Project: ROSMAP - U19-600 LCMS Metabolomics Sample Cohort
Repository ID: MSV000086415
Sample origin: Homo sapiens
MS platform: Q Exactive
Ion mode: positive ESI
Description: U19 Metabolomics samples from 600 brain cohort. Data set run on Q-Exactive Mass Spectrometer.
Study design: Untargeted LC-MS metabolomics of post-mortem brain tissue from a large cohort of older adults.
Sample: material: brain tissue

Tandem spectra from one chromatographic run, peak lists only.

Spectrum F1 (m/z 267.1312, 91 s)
```
74.0038|5
91.8878|5
97.0603|4
128.9567|4
136.0615|4
170.1535|11
245.0099|6
251.0861|5
251.8183|5
267.1313|100
```

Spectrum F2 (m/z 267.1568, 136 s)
```
81.0705|5
86.0968|7
93.0701|6
95.0857|4
99.0444|8
101.0598|4
109.0651|6
110.0712|5
120.0811|5
121.1013|5
123.0805|7
135.0803|5
139.0752|5
165.0905|5
167.1068|5
173.0964|6
189.1272|5
202.0301|4
209.1169|12
249.1097|4
249.1480|10
267.1563|100
```

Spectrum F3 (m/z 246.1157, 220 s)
```
124.0870|100
125.0904|3
148.0867|3
165.1132|4
176.0374|13
229.1433|4
246.1155|44
```

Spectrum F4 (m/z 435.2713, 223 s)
```
74.0971|5
89.9290|5
90.9771|7
91.0101|5
121.0669|5
149.0233|8
223.0810|5
335.1834|6
379.8256|6
425.3231|6
435.2712|100
```

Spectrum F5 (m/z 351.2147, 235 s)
```
67.0548|6
80.9483|16
85.0653|10
90.9771|18
95.0859|5
101.0601|6
110.8782|5
111.0806|9
121.1012|7
123.9674|5
124.0588|5
139.1525|5
143.9061|5
165.0908|5
213.1268|6
216.9207|6
271.1691|7
325.0110|6
333.2043|9
351.2138|100
```

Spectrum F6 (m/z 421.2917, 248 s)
```
55.9135|5
59.0058|6
68.9394|6
73.0424|6
80.9484|14
88.0513|8
90.9770|11
91.8889|11
91.9488|5
104.0027|6
104.9754|7
156.0621|7
214.1642|7
216.9220|11
226.9512|8
250.1772|15
314.3221|7
354.2608|11
358.6816|7
370.2310|7
421.2913|100
```

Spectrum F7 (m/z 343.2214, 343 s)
```
68.8860|3
71.0335|4
80.9486|7
82.9455|5
90.9773|9
91.8871|7
91.8895|4
95.0860|5
97.9139|4
100.1094|4
105.0338|45
116.0402|4
137.9341|4
149.8110|4
163.0751|59
164.0792|10
264.2413|5
280.2625|4
298.2710|4
343.2215|100
```

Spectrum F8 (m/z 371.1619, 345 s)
```
56.8890|4
73.0474|6
74.0972|6
80.9487|4
83.0866|4
85.8645|4
90.9771|76
91.0579|16
91.8873|9
91.8898|5
158.9638|5
185.9265|4
203.0294|5
227.1244|5
371.1623|100
```

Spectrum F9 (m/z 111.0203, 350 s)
```
72.9377|4
77.9993|11
87.0045|100
88.0047|70
89.0024|30
96.0097|9
97.0099|29
98.0076|15
```

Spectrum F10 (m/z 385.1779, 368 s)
```
50.0706|3
55.0826|3
59.9875|3
90.9770|12
91.8887|8
115.0822|4
157.9671|4
163.9851|4
197.7691|4
385.1779|100
```

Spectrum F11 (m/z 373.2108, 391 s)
```
53.9175|4
90.9771|26
91.8887|5
112.0428|4
127.9179|3
132.8979|4
184.1481|4
202.8380|4
298.8361|4
331.7470|4
373.2110|100
```

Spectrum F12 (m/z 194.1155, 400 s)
```
56.9144|5
58.0658|16
64.9141|5
83.9303|8
85.9459|7
89.0601|13
91.8764|6
113.9638|20
125.9641|12
126.9718|7
128.0423|7
131.9510|14
131.9743|9
135.0439|38
136.0469|6
144.9822|6
149.0597|6
149.9612|8
172.9774|19
173.9807|6
184.0196|6
194.1166|100
```
